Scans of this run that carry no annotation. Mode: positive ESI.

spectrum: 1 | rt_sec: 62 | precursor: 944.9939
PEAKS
  [944.9875,999]
  [762.9431,712]
  [676.0302,561]
  [650.7835,533]
  [373.1382,520]
  [917.7121,479]
  [543.2087,451]
  [805.1993,438]
  [672.7778,410]
  [824.9664,383]
  [791.0582,356]
  [926.6101,356]

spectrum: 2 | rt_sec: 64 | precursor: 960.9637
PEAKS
  [922.0116,999]
  [943.9933,558]
  [944.9989,291]
  [923.0114,262]
  [134.9699,155]
  [132.9554,143]
  [309.1385,125]
  [960.9629,115]
  [924.0079,109]
  [820.3195,106]
  [927.8086,104]
  [637.3186,103]
  [676.1904,102]
  [733.3435,100]
  [337.8914,97]
  [779.9766,97]
  [714.8674,96]
  [843.6042,96]
  [122.0275,93]
  [525.0933,91]
  [804.9794,91]
  [937.1022,91]

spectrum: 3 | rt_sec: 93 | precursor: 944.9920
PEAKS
  [276.8068,999]
  [784.7141,781]
  [646.8796,702]
  [945.0023,687]
  [244.0715,671]
  [634.7670,671]
  [643.9984,640]
  [720.6034,609]
  [742.9628,609]
  [929.9294,562]
  [385.0715,531]
  [689.6819,531]
  [655.8954,515]
  [689.9482,500]
  [906.5993,468]
  [804.7709,453]
  [729.7950,422]
  [590.0367,406]
  [758.8253,406]
  [415.0636,390]

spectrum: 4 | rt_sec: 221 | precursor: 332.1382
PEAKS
  [149.0319,999]
  [105.0013,455]
  [99.9948,122]
  [175.0990,122]
  [277.0582,114]
  [150.0338,107]
  [182.0733,104]
  [209.0260,83]
  [169.0639,78]
  [190.0434,71]
  [106.0003,65]
  [260.7112,39]

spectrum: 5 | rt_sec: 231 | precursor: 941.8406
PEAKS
  [880.5243,999]
  [352.9916,952]
  [900.9510,874]
  [450.2274,843]
  [426.6699,827]
  [354.1654,812]
  [494.0032,812]
  [565.8080,780]
  [664.4144,734]
  [143.0530,718]
  [148.9922,718]
  [890.4029,718]
  [134.9751,702]
  [136.0445,702]
  [478.9380,702]
  [807.8240,702]
  [818.0603,687]
  [363.2393,656]
  [857.9894,656]
  [912.2397,656]
  [882.9977,640]
  [337.0841,624]

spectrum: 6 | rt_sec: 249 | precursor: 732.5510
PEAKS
  [184.0500,999]
  [184.0264,204]
  [325.0396,195]
  [299.1125,179]
  [513.3480,176]
  [85.9272,172]
  [176.0739,172]
  [184.0884,169]
  [188.0090,169]
  [337.1127,162]
  [276.9193,158]
  [338.2572,155]
  [132.9546,153]
  [593.0345,144]
  [703.6811,144]
  [329.2141,134]
  [418.7819,132]
  [421.1774,132]
  [432.8646,132]
  [205.0213,130]
  [394.0411,130]
  [328.0897,127]

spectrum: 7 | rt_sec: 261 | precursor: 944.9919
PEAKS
  [944.9967,999]
  [133.9676,343]
  [203.8982,296]
  [521.9911,275]
  [680.8508,275]
  [365.0376,271]
  [882.6556,258]
  [475.0957,254]
  [942.6176,254]
  [657.2196,250]
  [269.0948,237]
  [388.9824,237]
  [657.2654,233]
  [765.7736,233]
  [858.0190,233]
  [168.0133,224]
  [706.8166,224]
  [729.5479,220]
  [287.0341,212]
  [763.0310,212]
  [887.1379,212]
  [376.2167,207]

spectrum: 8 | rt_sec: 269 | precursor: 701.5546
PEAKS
  [184.0495,999]
  [185.0515,157]
  [645.0657,128]
  [480.8240,112]
  [134.9752,105]
  [688.8625,105]
  [363.1145,104]
  [616.8495,104]
  [362.9289,102]
  [351.1714,101]
  [351.9393,99]
  [430.6833,97]
  [435.7022,97]
  [109.0645,94]
  [460.2258,94]
  [464.0207,94]
  [640.8919,94]
  [466.2802,93]
  [129.0719,91]
  [250.8233,88]
  [340.2783,88]
  [553.0523,88]

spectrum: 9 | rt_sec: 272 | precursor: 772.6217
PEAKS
  [184.0512,999]
  [185.0490,139]
  [186.0520,112]
  [709.5413,112]
  [259.1087,101]
  [381.1066,101]
  [437.1601,100]
  [522.2049,96]
  [494.8701,95]
  [137.0391,92]
  [248.0007,92]
  [473.8965,92]
  [625.2568,92]
  [134.9748,90]
  [491.2372,90]
  [732.8487,90]
  [589.5202,84]
  [685.1112,84]
  [317.1349,82]
  [730.4666,79]
  [133.9883,76]
  [150.9843,76]

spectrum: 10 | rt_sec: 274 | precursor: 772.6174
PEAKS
  [184.0514,999]
  [184.0791,195]
  [215.1161,146]
  [248.0069,132]
  [552.3512,122]
  [410.1692,120]
  [411.9668,112]
  [685.0692,109]
  [229.0712,101]
  [456.2299,99]
  [186.0547,96]
  [251.0910,94]
  [107.0532,93]
  [326.7585,93]
  [64.0312,88]
  [330.9874,88]
  [373.1881,88]
  [506.7882,88]
  [770.5908,88]
  [155.9423,86]
  [186.1116,86]
  [330.9549,86]

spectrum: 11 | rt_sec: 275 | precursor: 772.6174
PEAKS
  [184.0493,999]
  [185.0535,339]
  [132.0739,172]
  [344.0143,165]
  [187.1274,158]
  [515.3313,148]
  [531.0593,148]
  [425.1889,141]
  [459.0366,139]
  [187.0812,137]
  [288.9436,130]
  [150.1132,127]
  [255.2189,127]
  [510.3567,125]
  [477.2256,123]
  [635.8690,123]
  [264.2541,121]
  [718.2729,121]
  [306.9472,118]
  [338.1143,118]
  [194.9812,116]
  [246.1849,116]

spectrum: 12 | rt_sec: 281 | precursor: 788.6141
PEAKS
  [184.0516,999]
  [605.5497,201]
  [185.0515,187]
  [606.5519,147]
  [603.5259,144]
  [352.2797,123]
  [290.1072,118]
  [568.2222,118]
  [186.2038,111]
  [243.9533,111]
  [177.1412,108]
  [256.2967,108]
  [173.1731,102]
  [478.4248,102]
  [140.0534,101]
  [665.4703,101]
  [467.9341,99]
  [603.6050,99]
  [788.6090,99]
  [337.2630,97]
  [544.4091,97]
  [619.1866,97]

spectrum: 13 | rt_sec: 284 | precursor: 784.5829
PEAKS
  [184.0490,999]
  [185.0534,149]
  [134.9765,125]
  [146.9519,118]
  [229.1314,83]
  [534.0046,79]
  [227.1344,78]
  [247.2123,78]
  [553.0662,78]
  [754.2267,78]
  [178.9932,71]
  [716.5373,70]
  [389.3040,67]
  [134.8690,66]
  [168.0133,65]
  [277.1210,65]
  [467.2379,65]
  [490.0525,65]
  [526.3011,65]
  [648.9490,65]
  [509.0014,64]
  [176.0426,62]

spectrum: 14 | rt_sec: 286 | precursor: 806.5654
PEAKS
  [184.0495,999]
  [361.2565,256]
  [185.0541,156]
  [274.0515,152]
  [297.2034,138]
  [86.0581,131]
  [806.5738,131]
  [416.9770,129]
  [258.1140,113]
  [109.0706,104]
  [147.0931,104]
  [152.0316,104]
  [221.1634,103]
  [216.0920,101]
  [339.2849,99]
  [349.3555,99]
  [513.9871,99]
  [786.4016,95]
  [102.0193,94]
  [243.0008,94]
  [207.9780,92]
  [251.1318,92]

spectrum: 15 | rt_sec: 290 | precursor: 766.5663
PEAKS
  [184.0494,999]
  [338.0922,137]
  [766.5573,130]
  [412.7780,110]
  [205.0467,107]
  [203.0813,105]
  [543.0554,102]
  [70.0240,99]
  [111.0252,99]
  [453.2494,99]
  [426.9081,96]
  [435.1501,93]
  [185.0539,90]
  [146.9533,89]
  [696.5320,89]
  [514.4604,87]
  [337.1023,86]
  [372.9844,86]
  [603.0581,86]
  [633.0396,84]
  [709.5099,84]
  [712.3551,84]

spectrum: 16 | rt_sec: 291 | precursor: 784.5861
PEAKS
  [184.0498,999]
  [185.0529,169]
  [603.5224,111]
  [597.5008,105]
  [725.5473,96]
  [163.1268,81]
  [104.9749,72]
  [671.5302,72]
  [311.1269,71]
  [263.2208,70]
  [157.1064,69]
  [483.2023,69]
  [393.7289,65]
  [301.9658,64]
  [600.5173,64]
  [229.1192,63]
  [162.0240,61]
  [571.4395,61]
  [244.0775,60]
  [363.2657,60]
  [374.1678,60]
  [401.2396,59]

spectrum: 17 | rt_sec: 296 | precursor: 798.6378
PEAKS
  [184.0514,999]
  [124.9686,275]
  [194.9839,254]
  [795.6045,210]
  [185.0581,153]
  [236.0900,143]
  [529.0363,143]
  [173.1077,136]
  [656.5621,132]
  [723.5142,132]
  [488.9439,126]
  [592.3661,126]
  [570.9646,124]
  [400.0858,122]
  [317.0921,115]
  [678.0059,115]
  [120.0520,113]
  [160.1491,113]
  [615.5612,113]
  [146.9533,111]
  [376.2667,109]
  [444.0365,107]

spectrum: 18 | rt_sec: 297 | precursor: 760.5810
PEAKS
  [184.0498,999]
  [185.0528,162]
  [760.5865,122]
  [160.9349,50]
  [337.2628,48]
  [317.2051,46]
  [162.0239,45]
  [349.1992,44]
  [205.1434,44]
  [247.1620,44]
  [577.5158,42]
  [274.0765,41]
  [134.9704,40]
  [425.2787,40]
  [146.0747,40]
  [227.0862,40]
  [366.1384,40]
  [124.9660,38]
  [615.7975,38]
  [355.2172,37]
  [622.4999,37]
  [545.4482,36]

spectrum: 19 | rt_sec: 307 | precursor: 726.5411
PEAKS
  [184.0502,999]
  [362.2585,419]
  [361.2644,307]
  [364.2522,283]
  [339.2756,276]
  [666.4756,251]
  [542.4819,230]
  [723.5353,230]
  [390.2597,194]
  [146.9558,187]
  [245.2094,180]
  [337.2653,180]
  [141.1331,177]
  [129.0243,172]
  [95.0491,165]
  [363.2768,158]
  [271.9951,156]
  [672.1175,156]
  [86.0784,153]
  [109.0644,153]
  [233.0602,153]
  [86.0562,151]

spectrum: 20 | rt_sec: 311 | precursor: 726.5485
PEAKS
  [184.0484,999]
  [146.9555,432]
  [542.4866,391]
  [361.2621,277]
  [337.2634,271]
  [545.4551,222]
  [339.2791,198]
  [666.4802,186]
  [117.0470,181]
  [362.2765,148]
  [164.9670,137]
  [667.4641,131]
  [321.8003,129]
  [330.2718,126]
  [540.4625,126]
  [97.0695,124]
  [133.0692,124]
  [209.1325,122]
  [342.2763,122]
  [154.9830,116]
  [91.0204,113]
  [363.2737,113]

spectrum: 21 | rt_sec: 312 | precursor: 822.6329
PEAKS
  [184.0497,999]
  [110.0323,137]
  [754.5266,132]
  [121.1177,122]
  [617.5807,116]
  [739.0452,116]
  [179.2194,114]
  [542.4725,114]
  [755.5215,114]
  [614.0190,112]
  [149.1065,111]
  [768.4790,109]
  [427.0934,107]
  [568.9528,107]
  [709.5065,107]
  [577.9405,106]
  [146.9538,104]
  [361.2646,101]
  [820.6138,99]
  [97.8902,97]
  [594.3714,97]
  [411.1000,96]

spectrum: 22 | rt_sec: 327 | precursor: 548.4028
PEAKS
  [376.3832,999]
  [395.4001,233]
  [394.3926,202]
  [377.3801,163]
  [299.0123,150]
  [530.3860,141]
  [136.0932,139]
  [222.2142,137]
  [302.0486,137]
  [421.0054,137]
  [436.9600,131]
  [154.9853,120]
  [97.0654,118]
  [135.9865,115]
  [286.8352,111]
  [376.9493,111]
  [109.0664,107]
  [142.9127,104]
  [283.0765,102]
  [95.0482,100]
  [461.2622,100]
  [358.3340,98]

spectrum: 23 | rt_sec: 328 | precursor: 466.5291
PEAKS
  [466.5259,999]
  [162.0239,166]
  [294.2904,157]
  [242.2680,150]
  [93.0310,129]
  [184.0450,127]
  [463.1855,127]
  [213.0868,125]
  [429.2936,125]
  [293.2478,120]
  [322.2316,116]
  [253.0920,114]
  [307.1003,114]
  [175.1699,109]
  [300.1823,107]
  [150.0790,104]
  [317.1627,104]
  [418.4843,104]
  [215.1057,100]
  [386.9771,98]
  [268.1007,66]
  [439.3110,64]

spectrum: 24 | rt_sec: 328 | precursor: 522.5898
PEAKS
  [522.5915,999]
  [184.0504,201]
  [506.5347,174]
  [351.3636,167]
  [104.0722,156]
  [222.0275,151]
  [344.3091,151]
  [496.8393,147]
  [337.1971,144]
  [251.0845,133]
  [350.3606,133]
  [154.9803,131]
  [515.5204,131]
  [341.3092,124]
  [300.9264,122]
  [350.3929,122]
  [231.1156,120]
  [478.2463,115]
  [167.9178,108]
  [519.3552,108]
  [313.2520,106]
  [341.1954,106]

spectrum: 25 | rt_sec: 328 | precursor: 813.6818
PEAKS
  [184.0494,999]
  [810.5991,155]
  [809.5831,153]
  [725.5458,148]
  [754.5383,124]
  [755.5295,116]
  [185.0520,110]
  [811.5963,110]
  [813.6816,101]
  [630.6154,92]
  [809.5746,92]
  [811.6236,87]
  [207.9812,68]
  [726.5551,64]
  [186.0517,62]
  [110.0593,61]
  [115.9501,61]
  [99.0801,60]
  [274.0712,60]
  [86.0598,59]
  [590.0601,59]
  [645.4437,59]

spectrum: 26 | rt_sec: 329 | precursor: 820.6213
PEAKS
  [184.0500,999]
  [185.0512,106]
  [725.5518,105]
  [542.4856,75]
  [707.4979,71]
  [411.4662,63]
  [615.5411,55]
  [755.2036,53]
  [820.6167,53]
  [490.3513,50]
  [818.6033,49]
  [173.1076,45]
  [760.5349,45]
  [341.2945,44]
  [646.0499,44]
  [124.9642,43]
  [222.8608,43]
  [391.2397,43]
  [765.5622,43]
  [338.2639,42]
  [695.5406,40]
  [307.1908,39]

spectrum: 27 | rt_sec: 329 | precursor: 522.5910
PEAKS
  [522.5931,999]
  [176.0421,181]
  [184.0500,166]
  [350.3689,156]
  [292.2275,134]
  [245.7328,122]
  [258.1653,120]
  [380.7494,104]
  [160.1189,100]
  [189.0744,94]
  [348.3494,92]
  [520.5750,90]
  [258.0918,89]
  [341.1406,89]
  [124.9664,80]
  [180.9295,80]
  [255.1269,79]
  [339.2705,79]
  [482.3246,79]
  [373.7106,75]
  [520.3754,74]
  [520.6067,74]

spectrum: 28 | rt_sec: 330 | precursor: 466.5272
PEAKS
  [466.5278,999]
  [242.2687,171]
  [236.9431,161]
  [193.0620,146]
  [149.0360,144]
  [228.9809,144]
  [292.2853,123]
  [326.8698,121]
  [464.2904,121]
  [318.9215,119]
  [220.0355,110]
  [263.1403,104]
  [86.0267,99]
  [294.2993,91]
  [244.8516,89]
  [370.2139,87]
  [205.1009,80]
  [214.2320,74]
  [254.2702,74]
  [337.1938,70]
  [411.1561,66]
  [309.1315,63]

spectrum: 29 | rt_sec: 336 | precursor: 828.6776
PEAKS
  [184.0499,999]
  [185.0528,118]
  [645.4817,114]
  [725.5406,85]
  [769.4777,68]
  [824.6333,59]
  [770.5994,55]
  [755.5407,49]
  [825.6501,48]
  [769.5939,45]
  [183.9937,44]
  [641.5235,42]
  [86.0562,41]
  [522.2451,40]
  [526.3417,37]
  [167.0918,36]
  [184.0966,36]
  [264.2442,36]
  [280.1972,36]
  [828.6799,36]
  [132.0709,35]
  [379.0984,35]

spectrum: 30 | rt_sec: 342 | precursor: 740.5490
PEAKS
  [184.0501,999]
  [666.4948,153]
  [726.5562,124]
  [725.5575,109]
  [603.5306,97]
  [682.4821,73]
  [601.5112,71]
  [695.4573,70]
  [667.4955,67]
  [361.2623,60]
  [703.5728,58]
  [146.9535,54]
  [414.2217,53]
  [132.9065,52]
  [480.3579,49]
  [162.9315,47]
  [297.9412,46]
  [481.3737,45]
  [362.2666,44]
  [723.4989,43]
  [737.5692,43]
  [364.2445,42]

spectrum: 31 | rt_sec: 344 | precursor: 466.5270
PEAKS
  [466.5286,999]
  [133.0576,221]
  [294.3018,174]
  [312.3130,132]
  [242.2718,122]
  [236.8331,88]
  [407.0950,84]
  [156.0840,80]
  [464.2906,80]
  [95.0502,68]
  [101.9792,68]
  [294.3420,67]
  [271.3105,62]
  [189.1045,60]
  [310.8467,58]
  [223.0321,55]
  [295.3114,55]
  [185.0526,54]
  [331.9539,54]
  [462.8482,54]
  [386.2896,53]
  [258.0632,51]

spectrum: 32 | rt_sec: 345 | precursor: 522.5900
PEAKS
  [522.5910,999]
  [256.2236,56]
  [373.9297,46]
  [249.0694,42]
  [272.2970,38]
  [94.0620,37]
  [197.1974,37]
  [266.2779,35]
  [270.3018,35]
  [428.0551,35]
  [480.2095,35]
  [501.6013,35]
  [392.2395,32]
  [505.3035,32]
  [368.3801,31]
  [241.2809,30]
  [184.0451,29]
  [133.0555,28]
  [340.2819,28]
  [371.2589,28]
  [463.2288,27]
  [479.1906,25]

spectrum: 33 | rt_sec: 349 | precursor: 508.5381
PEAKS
  [508.5344,999]
  [277.2632,163]
  [176.0420,158]
  [89.0240,150]
  [256.2445,145]
  [381.1955,134]
  [266.2291,130]
  [133.0554,128]
  [184.0504,128]
  [382.3141,124]
  [264.2478,121]
  [215.1641,119]
  [254.2701,108]
  [506.5508,108]
  [223.1043,106]
  [422.4712,106]
  [419.2697,97]
  [460.0677,97]
  [492.5285,95]
  [257.2492,93]
  [432.3927,93]
  [463.3611,89]

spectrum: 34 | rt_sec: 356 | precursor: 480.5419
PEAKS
  [480.5410,999]
  [299.0473,171]
  [341.2910,142]
  [326.3309,116]
  [223.0412,114]
  [107.0552,111]
  [243.2706,111]
  [156.0516,108]
  [167.0276,108]
  [226.0600,108]
  [207.0187,106]
  [216.0370,104]
  [288.6834,101]
  [226.0271,99]
  [225.0317,94]
  [184.8608,92]
  [228.2023,92]
  [89.0334,90]
  [98.0692,90]
  [254.0578,90]
  [225.7581,87]
  [184.9065,84]

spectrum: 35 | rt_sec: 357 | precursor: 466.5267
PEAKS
  [466.5272,999]
  [223.0493,43]
  [242.2709,39]
  [199.2518,29]
  [366.7980,28]
  [199.0639,26]
  [214.2251,25]
  [97.0870,23]
  [265.7751,23]
  [181.0926,22]
  [170.0034,21]
  [424.7337,21]
  [270.3039,20]
  [429.4914,20]
  [143.9247,19]
  [270.2633,19]
  [381.0945,19]
  [294.3041,19]
  [352.1441,18]
  [464.5085,18]
  [425.2050,18]
  [464.1016,18]

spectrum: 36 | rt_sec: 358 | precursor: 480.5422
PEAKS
  [480.5430,999]
  [223.0465,296]
  [225.0272,208]
  [299.0470,194]
  [240.2596,117]
  [242.2742,115]
  [282.2542,113]
  [335.3416,108]
  [256.2520,105]
  [364.2173,103]
  [191.1577,101]
  [258.1651,101]
  [111.0336,96]
  [478.5426,96]
  [301.0406,95]
  [255.1616,91]
  [177.0882,89]
  [133.0530,84]
  [336.1612,79]
  [208.8620,74]
  [337.0949,74]
  [280.2838,70]

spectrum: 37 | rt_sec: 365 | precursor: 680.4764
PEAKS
  [607.3870,999]
  [551.3215,973]
  [663.4503,668]
  [495.2568,476]
  [184.0480,395]
  [664.4493,282]
  [552.3307,232]
  [608.3882,229]
  [439.2036,214]
  [553.3339,181]
  [607.0977,152]
  [496.2591,150]
  [348.1195,146]
  [494.1892,141]
  [233.1545,126]
  [151.1162,123]
  [218.1287,121]
  [329.1455,117]
  [383.1273,115]
  [511.4578,115]
  [244.0466,112]
  [255.0126,112]

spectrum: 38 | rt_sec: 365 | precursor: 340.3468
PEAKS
  [340.3425,999]
  [137.0693,197]
  [121.0783,166]
  [111.0819,143]
  [285.2820,138]
  [130.0905,136]
  [321.1159,125]
  [214.0866,123]
  [278.1182,123]
  [181.0660,118]
  [239.1149,118]
  [298.3015,115]
  [184.0506,113]
  [88.0342,105]
  [284.2689,92]
  [296.1456,92]

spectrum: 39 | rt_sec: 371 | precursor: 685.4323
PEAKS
  [685.4340,999]
  [184.0499,399]
  [269.0913,78]
  [608.3759,65]
  [496.2686,62]
  [244.1243,60]
  [554.3435,59]
  [104.0744,54]
  [251.0713,54]
  [552.3248,52]
  [146.0053,50]
  [553.3262,49]
  [184.0047,47]
  [223.0748,47]
  [543.5009,47]
  [271.0977,45]
  [432.2691,45]
  [185.0556,44]
  [106.0331,44]
  [262.1224,44]
  [497.2566,44]
  [614.9749,44]

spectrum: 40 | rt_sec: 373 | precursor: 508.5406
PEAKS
  [508.5411,999]
  [256.2472,158]
  [284.2862,112]
  [506.5692,78]
  [142.9081,76]
  [494.1494,57]
  [254.2734,51]
  [276.2943,50]
  [285.2820,47]
  [257.2877,46]
  [113.0290,45]
  [257.2462,45]
  [345.0735,44]
  [493.5529,44]
  [158.1800,42]
  [467.5087,42]
  [505.4198,42]
  [133.0600,41]
  [270.2949,41]
  [461.0450,41]
  [122.0912,39]
  [185.1094,39]

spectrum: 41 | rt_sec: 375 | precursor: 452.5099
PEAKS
  [452.5111,999]
  [133.0577,139]
  [404.1801,131]
  [168.0803,130]
  [281.2734,122]
  [96.0455,118]
  [156.9894,116]
  [436.4868,111]
  [310.2966,107]
  [323.1175,107]
  [137.0669,101]
  [134.8228,100]
  [242.2609,100]
  [360.3165,98]
  [181.0767,96]
  [202.1475,96]
  [229.1374,94]
  [317.2019,94]
  [270.2995,92]
  [312.1273,92]
  [326.3166,92]
  [228.2084,88]

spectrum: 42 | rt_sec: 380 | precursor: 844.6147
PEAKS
  [184.0503,999]
  [844.6193,151]
  [185.0530,141]
  [124.9665,75]
  [146.9519,69]
  [785.5410,67]
  [842.5645,67]
  [841.6765,63]
  [459.2412,62]
  [787.5560,54]
  [780.5560,50]
  [786.5395,50]
  [842.6176,49]
  [98.9516,48]
  [134.9960,47]
  [494.5649,45]
  [129.0651,44]
  [406.2972,42]
  [270.2767,39]
  [748.4836,38]
  [113.0649,38]
  [728.5228,36]

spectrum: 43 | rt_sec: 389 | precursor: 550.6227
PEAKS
  [550.6233,999]
  [268.2866,126]
  [299.0401,117]
  [270.3006,112]
  [548.3902,105]
  [305.1179,103]
  [508.5425,99]
  [184.1557,90]
  [240.0781,89]
  [311.3025,86]
  [355.0506,86]
  [358.0409,86]
  [149.0362,83]
  [209.1238,82]
  [109.0686,79]
  [289.9313,79]
  [548.4569,79]
  [193.1008,78]
  [547.3826,78]
  [239.0811,76]
  [349.2294,76]
  [280.2574,75]

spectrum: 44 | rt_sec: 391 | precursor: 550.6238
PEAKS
  [550.6248,999]
  [226.0273,121]
  [548.6013,114]
  [97.0663,96]
  [270.2617,95]
  [298.3703,95]
  [508.5368,86]
  [284.2873,83]
  [127.0065,77]
  [285.9979,77]
  [248.8563,76]
  [377.3785,76]
  [270.2975,73]
  [313.1681,73]
  [492.5998,73]
  [291.1752,72]
  [147.0909,68]
  [249.1606,68]
  [305.1390,68]
  [548.4108,68]
  [142.1557,67]
  [222.2620,67]

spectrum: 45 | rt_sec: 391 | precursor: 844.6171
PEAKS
  [184.0499,999]
  [844.6172,280]
  [785.5460,259]
  [786.5381,197]
  [185.0515,86]
  [177.0885,83]
  [146.9535,82]
  [533.8305,74]
  [183.8349,71]
  [721.4711,70]
  [314.1610,69]
  [782.5029,66]
  [75.9930,64]
  [639.5756,64]
  [109.0687,63]
  [842.6208,62]
  [363.2852,61]
  [90.9388,59]
  [279.2434,59]
  [385.2668,59]
  [756.5110,59]
  [792.3398,58]

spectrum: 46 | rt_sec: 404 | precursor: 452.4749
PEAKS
  [452.4763,999]
  [228.2114,140]
  [200.1776,135]
  [195.0479,70]
  [256.2463,70]
  [215.2372,57]
  [298.2928,54]
  [226.2096,53]
  [87.0035,50]
  [187.0130,49]
  [285.2854,49]
  [296.9227,48]
  [270.3323,44]
  [254.2703,43]
  [154.9830,41]
  [186.1985,40]
  [408.4479,40]
  [214.0779,39]
  [327.8304,39]
  [102.0656,38]
  [406.3693,38]
  [133.0555,37]

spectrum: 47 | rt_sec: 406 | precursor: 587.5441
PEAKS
  [587.5432,999]
  [330.3443,111]
  [548.5646,111]
  [585.3317,111]
  [529.4121,109]
  [156.0715,108]
  [221.1727,106]
  [512.4749,106]
  [162.0192,104]
  [350.3973,104]
  [264.2545,99]
  [215.1091,93]
  [461.3102,93]
  [494.5521,93]
  [550.3493,93]
  [227.1527,91]
  [243.1966,90]
  [584.0406,86]
  [447.3821,84]
  [470.3806,82]
  [283.2979,81]
  [498.4812,81]

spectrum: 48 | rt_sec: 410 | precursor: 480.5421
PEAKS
  [480.5436,999]
  [256.2441,102]
  [242.2684,38]
  [228.2070,37]
  [256.2827,36]
  [118.9847,32]
  [229.2196,32]
  [257.2511,28]
  [271.3006,27]
  [229.2517,23]
  [102.0675,22]
  [184.8687,22]
  [258.2579,22]
  [214.1942,22]
  [221.0896,22]
  [246.9091,22]
  [284.2870,22]
  [408.8938,22]
  [465.7651,22]
  [283.3008,21]
  [135.0884,21]
  [85.0647,20]

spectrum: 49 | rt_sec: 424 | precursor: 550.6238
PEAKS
  [550.6240,999]
  [508.5420,166]
  [307.0905,141]
  [109.0729,139]
  [132.0712,139]
  [427.3444,135]
  [135.0909,125]
  [298.3302,125]
  [269.2909,123]
  [273.0065,117]
  [344.0001,115]
  [348.2461,115]
  [340.3411,111]
  [184.9609,107]
  [412.4840,102]
  [497.2793,100]
  [282.2582,98]
  [521.8284,92]
  [184.8609,90]
  [494.5569,90]
  [514.3578,88]
  [315.1062,86]

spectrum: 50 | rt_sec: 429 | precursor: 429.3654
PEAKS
  [165.0657,999]
  [166.0737,478]
  [149.0683,376]
  [191.0855,292]
  [137.0692,243]
  [219.1194,227]
  [177.0680,224]
  [175.0844,202]
  [205.1016,195]
  [373.2893,191]
  [135.0525,170]
  [126.0312,145]
  [147.1944,134]
  [187.0905,134]
  [108.0389,130]
  [160.0912,128]
  [289.2153,128]
  [137.0296,126]
  [147.0497,126]
  [229.1283,122]
  [107.0511,120]
  [247.1466,118]

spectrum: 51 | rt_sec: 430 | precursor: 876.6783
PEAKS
  [184.0505,999]
  [876.6815,142]
  [185.0535,128]
  [213.0937,113]
  [86.0586,102]
  [874.6710,102]
  [817.5994,97]
  [873.6638,72]
  [212.0956,64]
  [808.5796,61]
  [283.9925,58]
  [809.5723,55]
  [818.5978,55]
  [810.6121,51]
  [819.6158,51]
  [146.9504,50]
  [305.9675,50]
  [560.5129,49]
  [599.4916,48]
  [601.5157,48]
  [127.0870,46]
  [872.6517,45]

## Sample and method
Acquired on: maXis
Sample: method: C18 reversed-phase, positive ESI, maXis qTOF; run type: blank
Title: Cross Sectional CF Sputum Samples
